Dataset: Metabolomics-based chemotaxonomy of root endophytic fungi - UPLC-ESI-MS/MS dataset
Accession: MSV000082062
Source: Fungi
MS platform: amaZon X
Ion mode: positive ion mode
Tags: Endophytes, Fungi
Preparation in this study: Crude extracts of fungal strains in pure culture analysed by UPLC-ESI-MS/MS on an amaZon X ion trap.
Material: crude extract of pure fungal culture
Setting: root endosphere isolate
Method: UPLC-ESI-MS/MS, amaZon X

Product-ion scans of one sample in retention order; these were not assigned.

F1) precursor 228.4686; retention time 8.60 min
mz: 119.0843; 133.1469; 172.9898; 174.9900; 181.0666; 183.0096; 188.2095; 208.1154
I: 73; 47; 17; 48; 100; 4; 50; 73

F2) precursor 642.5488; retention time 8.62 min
mz: 328.0811; 360.1809; 361.1740; 386.1190; 388.1701; 389.1717; 390.1160; 391.2144; 406.1700; 407.1968; 408.1750; 624.1729
I: 3; 6; 2; 2; 23; 7; 4; 3; 100; 24; 2; 3

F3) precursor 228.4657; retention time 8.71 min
mz: 127.1157; 132.0526; 167.1153; 180.9903; 182.0218; 185.0526; 186.7733; 191.1779; 208.9286; 210.8956
I: 29; 56; 42; 11; 15; 44; 28; 100; 64; 11

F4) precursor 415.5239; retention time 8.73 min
mz: 119.1095; 120.0464; 123.0359; 127.0090; 133.0664; 151.0356; 259.0069; 259.1802; 277.0829; 279.0811; 295.0138; 397.1917; 398.1086; 399.0730
I: 100; 12; 24; 7; 26; 11; 9; 4; 11; 6; 24; 14; 6; 4

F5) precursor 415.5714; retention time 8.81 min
mz: 119.0784; 120.0688; 123.0655; 127.0677; 133.0846; 231.1750; 258.9626; 277.0191; 278.9991; 295.0511; 384.1625; 396.2295; 397.1967; 398.2723
I: 100; 10; 20; 9; 9; 8; 6; 19; 6; 25; 7; 13; 33; 13

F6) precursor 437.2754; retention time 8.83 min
mz: 139.0885; 140.0232; 143.1246; 149.1190; 303.0546; 374.2547; 379.1459; 405.3475; 406.1703; 417.2038; 418.2639; 419.1855; 420.3379; 421.2041
I: 80; 36; 30; 32; 87; 22; 21; 32; 22; 100; 61; 54; 80; 20

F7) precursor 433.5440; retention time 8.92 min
mz: 121.0748; 133.0945; 139.0577; 140.0641; 145.0386; 147.0108; 231.0035; 369.1571; 388.0219; 403.2879; 404.3460; 414.1883; 415.1846; 416.1486
I: 12; 5; 100; 13; 4; 4; 4; 8; 5; 30; 7; 4; 24; 16

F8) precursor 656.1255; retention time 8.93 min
mz: 328.1810; 342.2532; 358.1959; 360.1750; 371.2208; 386.1646; 387.2009; 388.1793; 389.1181; 404.1512; 406.1872; 407.1850; 636.2858; 638.2540
I: 3; 3; 6; 12; 3; 23; 5; 30; 5; 3; 100; 23; 4; 3

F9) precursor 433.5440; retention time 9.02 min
mz: 121.0980; 122.0812; 138.0799; 139.1154; 140.0684; 255.1013; 256.0699; 373.2264; 397.2446; 403.2373; 414.3258; 415.1336; 416.2043; 416.3286
I: 19; 100; 17; 95; 48; 79; 15; 13; 12; 29; 37; 90; 63; 12

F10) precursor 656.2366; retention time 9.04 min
mz: 358.1794; 360.1904; 386.1414; 387.1736; 388.2057; 404.1608; 406.2108; 407.1879; 608.2369; 626.3228; 627.3071; 636.2881; 637.2221; 638.3044
I: 16; 30; 92; 32; 46; 13; 100; 21; 12; 18; 12; 32; 14; 29

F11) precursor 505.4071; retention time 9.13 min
mz: 410.2688; 428.2766; 429.2586; 434.2845; 435.2220; 446.2653; 447.2638; 448.2763; 489.2318
I: 3; 17; 5; 14; 3; 100; 27; 5; 3

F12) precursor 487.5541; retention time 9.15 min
mz: 175.0557; 177.0331; 193.0403; 194.1600; 252.0031; 264.0308; 290.0586; 332.1345; 358.0592; 459.2223; 468.3137; 469.2667; 470.2556; 471.2873
I: 35; 7; 54; 11; 12; 20; 14; 12; 7; 12; 9; 14; 100; 38
